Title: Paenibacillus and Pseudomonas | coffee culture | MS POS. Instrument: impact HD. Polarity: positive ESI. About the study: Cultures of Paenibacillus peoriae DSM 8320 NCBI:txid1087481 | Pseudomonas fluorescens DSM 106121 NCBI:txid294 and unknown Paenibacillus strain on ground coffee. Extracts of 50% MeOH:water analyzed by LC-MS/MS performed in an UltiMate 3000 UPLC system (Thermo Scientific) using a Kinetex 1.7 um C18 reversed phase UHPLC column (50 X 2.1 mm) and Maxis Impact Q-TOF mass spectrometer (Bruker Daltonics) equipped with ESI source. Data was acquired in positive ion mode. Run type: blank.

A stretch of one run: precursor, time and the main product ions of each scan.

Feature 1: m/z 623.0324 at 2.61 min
[289.926,6%]
[331.939,8%]
[393.958,15%]
[413.966,11%]
[415.963,11%]
[455.980,16%]
[457.976,4%]
[475.986,16%]
[477.984,29%]
[478.981,4%]
[540.002,81%]
[541.004,8%]
[558.014,30%]
[623.032,100%]

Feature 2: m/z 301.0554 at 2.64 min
[83.037,7%]
[110.017,17%]
[118.041,6%]
[125.924,7%]
[128.924,8%]
[146.941,6%]
[170.084,24%]
[171.088,10%]
[208.042,7%]
[223.973,8%]
[224.011,7%]
[226.049,46%]
[227.056,7%]
[242.024,36%]
[243.023,6%]
[244.062,100%]
[245.065,13%]
[258.042,16%]
[260.037,71%]
[261.036,12%]
[262.073,72%]
[301.055,11%]

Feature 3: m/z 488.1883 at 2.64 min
[210.083,100%]
[211.086,13%]
[301.056,59%]
[302.058,10%]
[303.053,3%]

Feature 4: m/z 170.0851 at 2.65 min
[67.000,13%]
[79.004,100%]
[80.007,12%]
[81.020,39%]
[83.000,17%]
[83.037,45%]
[86.011,23%]
[91.007,69%]
[92.015,11%]
[93.023,16%]
[95.039,11%]
[97.056,11%]
[100.031,17%]
[100.066,38%]
[105.026,13%]
[107.042,30%]
[108.043,8%]
[116.017,7%]
[124.072,9%]
[125.055,21%]
[126.057,8%]
[135.041,13%]

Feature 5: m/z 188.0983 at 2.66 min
[69.016,14%]
[79.004,100%]
[81.020,37%]
[83.000,15%]
[83.036,84%]
[86.012,26%]
[91.007,30%]
[93.022,21%]
[97.056,51%]
[100.030,26%]
[100.067,58%]
[105.025,23%]
[107.041,86%]
[117.028,26%]
[124.071,56%]
[125.055,75%]
[126.058,10%]
[135.041,28%]
[142.085,31%]
[152.072,11%]
[153.057,16%]
[170.084,20%]

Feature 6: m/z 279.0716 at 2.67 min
[92.002,19%]
[93.007,3%]
[95.014,6%]
[95.998,8%]
[98.930,6%]
[108.001,66%]
[109.004,5%]
[110.017,3%]
[116.944,3%]
[122.030,11%]
[123.038,4%]
[124.047,100%]
[125.033,3%]
[125.049,7%]
[155.976,45%]
[156.978,3%]
[186.003,20%]
[204.016,52%]
[205.018,3%]
[213.087,22%]
[214.091,3%]
[279.071,12%]

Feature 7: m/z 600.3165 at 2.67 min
[226.051,8%]
[244.062,27%]
[245.065,3%]
[262.075,38%]
[263.078,2%]
[413.186,100%]
[414.189,22%]
[415.190,4%]

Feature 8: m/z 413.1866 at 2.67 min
[195.058,5%]
[210.081,3%]
[216.065,3%]
[226.049,40%]
[227.050,5%]
[244.063,100%]
[245.067,14%]
[246.061,3%]
[260.036,5%]
[262.075,93%]
[263.080,14%]
[266.067,3%]
[413.186,9%]

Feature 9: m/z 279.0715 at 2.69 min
[92.002,19%]
[93.009,3%]
[95.014,5%]
[95.998,5%]
[98.929,3%]
[108.001,60%]
[109.004,3%]
[110.017,3%]
[122.031,7%]
[123.039,3%]
[124.046,100%]
[125.032,2%]
[125.050,6%]
[155.977,39%]
[156.980,3%]
[186.003,22%]
[187.007,3%]
[204.016,49%]
[205.019,5%]
[213.086,20%]
[214.089,3%]
[279.072,10%]

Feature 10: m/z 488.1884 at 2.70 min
[210.083,100%]
[211.087,12%]
[301.055,53%]
[302.059,9%]
[303.052,2%]

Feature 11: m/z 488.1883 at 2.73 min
[195.058,7%]
[210.083,100%]
[211.085,10%]
[226.002,3%]
[231.030,2%]
[244.065,6%]
[262.075,4%]
[301.056,67%]
[302.056,14%]
[303.051,4%]

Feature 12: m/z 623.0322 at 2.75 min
[289.923,5%]
[331.939,11%]
[351.944,6%]
[393.960,13%]
[413.966,13%]
[415.964,14%]
[455.980,17%]
[457.975,4%]
[475.987,19%]
[477.984,33%]
[478.982,4%]
[540.002,81%]
[541.004,10%]
[558.014,29%]
[559.016,4%]
[623.032,100%]

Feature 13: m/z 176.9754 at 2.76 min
[98.929,54%]
[107.931,16%]
[108.006,22%]
[108.995,16%]
[110.028,16%]
[111.012,100%]
[116.942,21%]
[117.015,22%]
[125.946,43%]
[132.033,21%]
[133.013,52%]
[134.026,18%]
[136.033,19%]
[143.962,33%]
[144.000,19%]
[147.031,30%]
[148.039,17%]
[149.044,78%]
[157.977,35%]
[158.028,17%]
[160.045,17%]
[162.058,23%]

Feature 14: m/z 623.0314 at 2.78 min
[289.925,6%]
[291.920,4%]
[331.940,12%]
[351.946,7%]
[353.942,5%]
[393.960,18%]
[413.966,18%]
[415.963,14%]
[455.980,18%]
[457.973,6%]
[475.986,23%]
[477.983,36%]
[540.002,97%]
[541.004,11%]
[558.013,36%]
[623.031,100%]

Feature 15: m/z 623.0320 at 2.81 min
[331.938,9%]
[351.947,7%]
[393.960,17%]
[413.966,13%]
[415.961,11%]
[455.980,15%]
[457.977,4%]
[475.988,17%]
[477.984,37%]
[540.003,90%]
[541.005,11%]
[558.013,35%]
[623.032,100%]

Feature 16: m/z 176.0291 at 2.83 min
[91.008,37%]
[95.998,55%]
[98.932,52%]
[107.933,33%]
[108.002,88%]
[111.012,34%]
[116.945,25%]
[119.008,36%]
[120.038,26%]
[125.986,49%]
[126.994,26%]
[133.015,55%]
[139.964,28%]
[144.000,99%]
[146.023,38%]
[147.028,36%]
[148.039,100%]
[149.044,25%]
[151.040,25%]
[153.006,96%]
[161.074,25%]
[174.059,47%]

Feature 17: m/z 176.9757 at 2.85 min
[71.899,22%]
[81.987,17%]
[98.931,32%]
[107.932,52%]
[108.001,27%]
[108.994,27%]
[110.028,30%]
[111.012,100%]
[115.985,19%]
[116.945,19%]
[125.945,23%]
[132.031,17%]
[133.012,20%]
[134.022,25%]
[139.963,17%]
[143.960,16%]
[147.038,16%]
[148.041,19%]
[149.045,41%]
[153.007,24%]
[157.981,34%]
[175.055,34%]

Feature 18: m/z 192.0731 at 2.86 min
[83.011,5%]
[108.996,3%]
[110.028,23%]
[123.002,12%]
[138.028,100%]

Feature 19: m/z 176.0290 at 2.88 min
[96.977,17%]
[98.931,62%]
[107.932,32%]
[108.001,81%]
[111.013,60%]
[112.996,19%]
[115.983,20%]
[121.999,25%]
[124.997,18%]
[133.014,44%]
[133.041,20%]
[134.962,20%]
[139.962,17%]
[144.000,34%]
[146.024,45%]
[146.047,16%]
[147.032,34%]
[148.038,54%]
[150.933,19%]
[153.007,100%]
[163.034,22%]
[174.059,41%]

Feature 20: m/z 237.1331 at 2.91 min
[95.039,5%]
[98.930,100%]
[107.006,7%]
[109.058,5%]
[116.943,41%]
[130.968,5%]
[131.960,5%]
[133.062,7%]
[134.958,28%]
[138.027,7%]
[152.970,5%]
[159.052,5%]
[162.973,5%]
[175.014,5%]
[176.955,7%]
[186.116,5%]
[195.060,12%]

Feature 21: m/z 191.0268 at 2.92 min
[68.991,6%]
[83.012,7%]
[91.007,5%]
[105.023,3%]
[108.994,8%]
[110.028,29%]
[111.011,4%]
[123.002,23%]
[132.039,4%]
[132.974,4%]
[133.015,3%]
[133.035,3%]
[134.021,6%]
[138.028,100%]
[139.025,3%]
[147.032,6%]
[149.008,6%]
[150.987,16%]
[164.040,3%]
[167.020,6%]
[169.004,12%]
[189.072,3%]

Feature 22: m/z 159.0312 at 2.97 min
[71.898,10%]
[78.971,8%]
[98.929,100%]
[104.005,6%]
[111.012,7%]
[116.944,44%]
[132.032,5%]
[134.023,11%]
[134.957,34%]

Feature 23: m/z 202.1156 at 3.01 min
[71.900,2%]
[93.013,2%]
[95.040,3%]
[97.054,4%]
[98.930,100%]
[99.934,4%]
[102.923,3%]
[116.944,52%]
[117.026,3%]
[121.061,3%]
[129.030,2%]
[134.958,23%]
[138.028,3%]
[139.964,3%]
[142.050,2%]
[152.973,8%]
[158.060,3%]
[161.044,3%]
[166.088,4%]
[174.056,3%]
[184.104,2%]
[195.059,7%]

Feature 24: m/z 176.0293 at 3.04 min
[80.984,27%]
[95.997,51%]
[98.929,66%]
[108.001,75%]
[111.010,20%]
[115.987,21%]
[116.944,31%]
[124.993,22%]
[133.013,63%]
[134.000,16%]
[134.992,39%]
[136.040,16%]
[139.999,16%]
[144.002,34%]
[147.031,27%]
[148.039,65%]
[149.044,52%]
[150.936,21%]
[153.008,100%]
[157.043,16%]
[159.059,16%]
[174.060,53%]

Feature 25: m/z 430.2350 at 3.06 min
[81.020,4%]
[84.032,4%]
[98.998,6%]
[102.047,8%]
[114.997,18%]
[123.076,21%]
[124.079,2%]
[159.031,39%]
[160.034,3%]
[176.063,3%]
[195.057,6%]
[216.097,100%]
[217.100,12%]
[242.115,6%]
[430.235,9%]

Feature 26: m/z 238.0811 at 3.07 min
[98.930,100%]
[108.040,6%]
[116.943,45%]
[124.037,5%]
[134.957,7%]
[138.027,10%]
[147.049,5%]
[152.972,14%]
[157.978,7%]
[160.978,6%]
[176.973,5%]
[178.093,6%]
[195.063,9%]

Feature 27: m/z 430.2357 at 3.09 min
[84.031,2%]
[86.995,2%]
[98.998,3%]
[102.048,3%]
[114.997,10%]
[115.999,2%]
[123.076,16%]
[124.080,2%]
[133.026,2%]
[149.024,3%]
[159.031,37%]
[160.032,3%]
[195.059,16%]
[196.055,3%]
[216.096,100%]
[217.100,11%]
[242.115,8%]
[430.237,8%]

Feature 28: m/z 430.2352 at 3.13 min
[84.032,10%]
[98.997,11%]
[114.998,9%]
[123.008,4%]
[123.076,28%]
[137.020,6%]
[159.030,32%]
[160.976,6%]
[176.062,6%]
[195.060,38%]
[205.073,4%]
[216.097,100%]
[217.100,14%]
[242.116,12%]
[248.103,7%]
[271.074,5%]
[287.052,4%]
[297.048,5%]
[300.082,4%]
[330.906,4%]
[428.210,5%]
[430.235,9%]

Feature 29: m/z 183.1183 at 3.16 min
[72.029,100%]
[80.000,4%]
[95.039,4%]
[98.931,27%]
[101.905,6%]
[105.025,5%]
[107.017,4%]
[108.025,5%]
[109.031,5%]
[116.944,7%]
[121.034,8%]
[133.037,8%]
[134.956,4%]
[135.054,15%]
[136.036,4%]
[136.992,5%]
[137.028,5%]
[139.003,4%]
[140.978,5%]
[152.061,4%]

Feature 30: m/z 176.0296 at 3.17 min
[91.007,27%]
[98.930,73%]
[107.931,24%]
[108.001,100%]
[110.028,28%]
[111.013,49%]
[116.945,44%]
[121.034,24%]
[133.012,60%]
[134.020,29%]
[134.048,32%]
[136.035,23%]
[139.963,32%]
[144.000,57%]
[144.991,34%]
[148.039,29%]
[149.046,27%]
[150.932,31%]
[153.006,61%]
[158.028,23%]
[160.043,24%]
[174.060,80%]

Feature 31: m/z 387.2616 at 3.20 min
[178.089,19%]
[179.091,2%]
[195.059,5%]
[205.103,100%]
[206.108,13%]

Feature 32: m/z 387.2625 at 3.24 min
[70.013,4%]
[110.027,3%]
[135.040,3%]
[138.024,4%]
[146.025,3%]
[154.087,10%]
[155.092,5%]
[170.086,4%]
[172.103,3%]
[178.088,13%]
[195.059,42%]
[196.064,4%]
[199.114,3%]
[205.103,100%]
[206.107,10%]
[269.034,5%]
[288.096,3%]
[317.005,3%]

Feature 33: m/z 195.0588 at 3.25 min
[83.011,6%]
[108.996,4%]
[110.028,25%]
[123.002,15%]
[138.028,100%]
[139.032,5%]
[195.059,29%]

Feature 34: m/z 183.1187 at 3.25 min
[70.012,8%]
[71.901,6%]
[72.028,100%]
[81.020,8%]
[91.008,5%]
[93.022,5%]
[98.932,23%]
[101.907,8%]
[109.033,5%]
[116.945,17%]
[121.036,11%]
[123.041,5%]
[125.029,6%]
[133.036,10%]
[135.053,13%]
[136.057,5%]
[136.992,5%]
[138.043,6%]
[139.047,5%]
[150.992,5%]
[152.056,5%]
[153.030,5%]

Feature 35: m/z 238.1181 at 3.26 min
[98.929,100%]
[99.928,6%]
[116.944,30%]
[117.015,4%]
[119.044,4%]
[121.063,5%]
[124.982,4%]
[134.958,17%]
[136.037,6%]
[136.072,4%]
[139.966,5%]
[149.041,4%]
[152.973,9%]
[176.958,4%]
[195.062,8%]
[238.120,22%]

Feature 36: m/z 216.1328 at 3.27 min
[69.017,31%]
[79.003,27%]
[83.037,22%]
[91.006,22%]
[93.023,48%]
[95.039,27%]
[97.019,40%]
[98.929,39%]
[100.029,28%]
[107.041,46%]
[109.058,19%]
[111.074,20%]
[114.050,19%]
[116.944,20%]
[132.920,19%]
[135.078,100%]
[145.064,17%]
[150.933,20%]
[152.108,83%]
[153.092,52%]
[170.122,27%]
[198.120,20%]

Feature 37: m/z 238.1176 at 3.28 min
[98.929,100%]
[116.944,67%]
[122.056,5%]
[134.956,16%]
[138.028,6%]
[139.965,5%]
[145.051,6%]
[152.972,7%]
[153.973,5%]
[164.074,5%]
[176.975,5%]
[180.078,8%]
[194.984,6%]
[195.058,11%]
[196.088,5%]
[199.011,5%]

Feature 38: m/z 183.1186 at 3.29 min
[72.029,100%]
[80.982,3%]
[81.019,4%]
[91.007,4%]
[98.929,24%]
[100.962,8%]
[107.020,3%]
[109.031,6%]
[111.005,4%]
[116.943,7%]
[121.036,8%]
[122.021,3%]
[125.019,4%]
[133.037,10%]
[134.957,3%]
[135.055,5%]
[137.032,3%]
[139.046,4%]
[148.036,3%]
[148.975,5%]
[174.958,3%]
[176.949,3%]

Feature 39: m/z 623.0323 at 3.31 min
[125.952,5%]
[289.924,6%]
[331.938,11%]
[349.952,4%]
[351.947,8%]
[353.942,5%]
[393.957,19%]
[413.967,15%]
[415.963,12%]
[455.981,16%]
[457.973,7%]
[475.987,22%]
[477.984,35%]
[478.984,5%]
[540.002,93%]
[541.006,11%]
[558.014,36%]
[623.032,100%]

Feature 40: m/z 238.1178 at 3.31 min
[86.018,4%]
[97.946,4%]
[98.048,4%]
[98.929,100%]
[116.944,57%]
[131.935,4%]
[134.958,20%]
[138.025,9%]
[139.963,5%]
[152.036,5%]
[152.971,14%]
[198.068,4%]
[236.104,5%]
[238.118,8%]

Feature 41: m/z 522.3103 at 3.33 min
[154.086,1%]
[193.103,5%]
[195.057,9%]
[202.996,1%]
[210.083,2%]
[267.142,1%]
[272.095,1%]
[290.112,1%]
[327.065,1%]
[335.179,43%]
[336.184,9%]
[337.093,3%]
[349.194,8%]
[350.199,2%]
[363.212,21%]
[364.214,5%]
[520.292,1%]
[522.311,100%]

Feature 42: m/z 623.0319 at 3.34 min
[289.925,5%]
[331.940,8%]
[351.947,7%]
[353.942,5%]
[393.960,17%]
[413.966,12%]
[415.961,11%]
[455.981,16%]
[457.977,5%]
[475.987,20%]
[477.982,31%]
[540.003,88%]
[541.005,10%]
[558.014,33%]
[623.032,100%]

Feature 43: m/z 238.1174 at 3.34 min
[91.008,5%]
[98.930,100%]
[116.943,55%]
[123.073,4%]
[134.961,18%]
[135.053,4%]
[138.028,7%]
[145.011,4%]
[152.972,4%]
[155.940,6%]
[158.962,5%]
[175.991,7%]
[190.096,4%]
[192.069,4%]
[194.966,4%]
[195.059,12%]

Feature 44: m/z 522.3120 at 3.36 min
[129.064,4%]
[152.980,4%]
[154.087,32%]
[170.085,8%]
[171.118,37%]
[180.069,4%]
[184.109,4%]
[193.098,6%]
[195.059,14%]
[197.057,4%]
[323.215,4%]
[335.181,40%]
[336.179,7%]
[337.085,10%]
[340.245,11%]
[341.218,6%]
[349.196,14%]
[350.215,7%]
[363.209,16%]
[364.222,8%]
[415.198,4%]
[522.310,100%]

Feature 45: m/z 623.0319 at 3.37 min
[269.917,4%]
[289.927,4%]
[331.939,9%]
[351.949,6%]
[353.942,5%]
[393.961,18%]
[413.968,10%]
[415.964,13%]
[455.981,15%]
[457.976,5%]
[475.986,21%]
[477.983,29%]
[540.003,87%]
[541.003,8%]
[558.015,30%]
[623.032,100%]

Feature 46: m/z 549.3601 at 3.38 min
[110.028,1%]
[154.089,2%]
[188.055,2%]
[193.104,1%]
[195.063,6%]
[196.062,2%]
[197.975,1%]
[209.098,6%]
[237.126,1%]
[250.122,1%]
[307.130,1%]
[326.213,2%]
[337.091,1%]
[338.091,1%]
[342.948,1%]
[348.088,1%]
[362.227,38%]
[363.215,28%]
[364.216,6%]
[546.205,1%]
[547.327,1%]
[549.359,100%]

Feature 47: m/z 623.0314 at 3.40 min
[289.923,5%]
[331.939,10%]
[351.946,6%]
[393.959,20%]
[413.966,10%]
[415.962,12%]
[455.979,13%]
[457.977,6%]
[475.987,18%]
[477.983,39%]
[540.002,91%]
[541.005,10%]
[558.014,33%]
[559.018,5%]
[623.032,100%]

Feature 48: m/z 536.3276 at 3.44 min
[193.101,2%]
[195.058,3%]
[196.064,1%]
[210.084,1%]
[349.196,44%]
[350.200,8%]
[351.203,2%]
[363.212,22%]
[364.215,3%]
[365.217,1%]
[367.196,1%]
[536.327,100%]

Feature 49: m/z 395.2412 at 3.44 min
[193.102,4%]
[195.059,4%]
[210.082,2%]
[363.213,100%]
[364.217,23%]
[365.223,2%]
[395.242,18%]

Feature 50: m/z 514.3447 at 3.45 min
[125.054,2%]
[140.070,34%]
[141.075,4%]
[154.088,92%]
[155.091,9%]
[157.099,50%]
[158.102,4%]
[170.086,6%]
[171.117,100%]
[172.120,16%]
[185.134,4%]
[195.058,7%]
[291.192,8%]
[292.171,6%]
[309.201,21%]
[310.186,3%]
[310.208,3%]
[323.216,12%]
[324.218,6%]
[327.214,21%]
[328.217,4%]
[341.229,10%]

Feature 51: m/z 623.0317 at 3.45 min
[289.926,5%]
[331.937,9%]
[351.945,6%]
[353.941,5%]
[373.951,4%]
[393.960,17%]
[413.968,12%]
[415.963,11%]
[455.981,17%]
[457.974,4%]
[475.988,18%]
[477.983,33%]
[540.003,85%]
[541.004,10%]
[558.014,32%]
[623.031,100%]

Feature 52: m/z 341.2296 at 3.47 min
[95.039,3%]
[97.054,3%]
[98.929,4%]
[104.988,4%]
[107.042,3%]
[109.058,6%]
[116.945,4%]
[125.055,4%]
[133.063,4%]
[135.041,3%]
[136.073,4%]
[137.058,5%]
[145.063,4%]
[149.058,3%]
[154.087,100%]
[155.091,15%]
[159.082,4%]
[171.117,35%]
[172.120,4%]
[195.060,9%]
[233.162,3%]
[261.165,7%]

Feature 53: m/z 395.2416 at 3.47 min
[86.049,4%]
[98.928,10%]
[134.959,3%]
[137.037,2%]
[193.102,3%]
[195.058,19%]
[196.065,4%]
[211.116,2%]
[216.952,2%]
[262.074,3%]
[263.058,3%]
[293.044,3%]
[311.070,3%]
[329.059,3%]
[337.153,3%]
[363.214,100%]
[364.214,35%]
[393.228,2%]
[395.241,16%]

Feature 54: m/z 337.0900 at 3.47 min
[95.998,7%]
[98.929,13%]
[133.026,6%]
[134.959,6%]
[137.057,6%]
[138.033,11%]
[149.054,6%]
[154.088,40%]
[159.084,4%]
[171.118,21%]
[195.059,27%]
[196.061,5%]
[217.043,5%]
[252.951,7%]
[274.952,12%]
[292.967,12%]
[294.987,5%]
[314.025,5%]
[332.039,5%]
[335.217,100%]
[337.089,12%]

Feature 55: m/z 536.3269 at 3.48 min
[86.010,1%]
[154.087,4%]
[171.117,1%]
[193.101,1%]
[195.059,13%]
[196.062,2%]
[210.084,1%]
[237.987,1%]
[303.099,1%]
[335.178,2%]
[337.092,2%]
[349.197,34%]
[350.201,7%]
[351.191,1%]
[363.213,23%]
[364.217,5%]
[365.219,1%]
[367.189,1%]
[370.143,1%]
[377.228,1%]
[384.159,1%]
[536.328,100%]

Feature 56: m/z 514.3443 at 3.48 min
[140.070,28%]
[143.082,4%]
[153.105,4%]
[154.088,100%]
[155.091,13%]
[157.099,36%]
[158.102,5%]
[170.084,5%]
[171.116,81%]
[172.101,7%]
[172.121,9%]
[175.071,3%]
[195.058,16%]
[291.187,10%]
[292.167,4%]
[309.202,18%]
[310.183,3%]
[310.212,3%]
[323.215,8%]
[327.214,17%]
[337.095,4%]
[341.229,9%]

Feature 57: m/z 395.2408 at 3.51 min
[96.000,4%]
[98.930,7%]
[116.942,5%]
[134.966,3%]
[135.043,3%]
[195.058,15%]
[196.071,3%]
[210.055,3%]
[210.083,5%]
[245.050,3%]
[286.115,3%]
[292.972,3%]
[308.119,3%]
[311.050,4%]
[329.062,4%]
[363.212,100%]
[364.218,23%]
[393.224,4%]
[395.244,18%]

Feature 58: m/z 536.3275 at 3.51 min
[154.088,16%]
[183.120,24%]
[195.058,64%]
[222.120,6%]
[237.100,7%]
[260.067,5%]
[304.128,8%]
[317.193,5%]
[335.185,6%]
[337.093,17%]
[349.197,33%]
[350.197,15%]
[353.233,12%]
[362.197,6%]
[363.214,20%]
[370.140,9%]
[379.184,6%]
[384.155,11%]
[391.251,5%]
[533.360,5%]
[534.345,12%]
[536.328,100%]

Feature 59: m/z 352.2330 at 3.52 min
[98.930,19%]
[116.945,4%]
[136.049,4%]
[152.971,4%]
[195.059,17%]
[205.089,4%]
[208.107,5%]
[245.021,6%]
[350.218,27%]
[352.232,100%]

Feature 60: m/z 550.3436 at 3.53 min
[193.100,1%]
[195.059,1%]
[210.084,1%]
[363.213,48%]
[364.216,11%]
[365.221,1%]
[550.344,100%]

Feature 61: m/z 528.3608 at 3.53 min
[153.104,4%]
[154.088,83%]
[155.091,10%]
[170.086,4%]
[171.117,100%]
[172.120,11%]
[305.205,7%]
[306.191,5%]
[323.217,24%]
[324.214,6%]
[341.229,27%]
[342.233,6%]

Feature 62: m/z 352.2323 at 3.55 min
[98.930,17%]
[116.945,10%]
[133.027,6%]
[154.087,9%]
[163.004,5%]
[194.092,5%]
[195.058,21%]
[244.066,8%]
[262.078,11%]
[289.082,7%]
[297.966,5%]
[335.023,6%]
[350.217,64%]
[352.232,100%]

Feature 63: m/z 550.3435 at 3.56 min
[193.102,2%]
[210.083,2%]
[363.212,68%]
[364.216,15%]
[365.220,2%]
[550.344,100%]
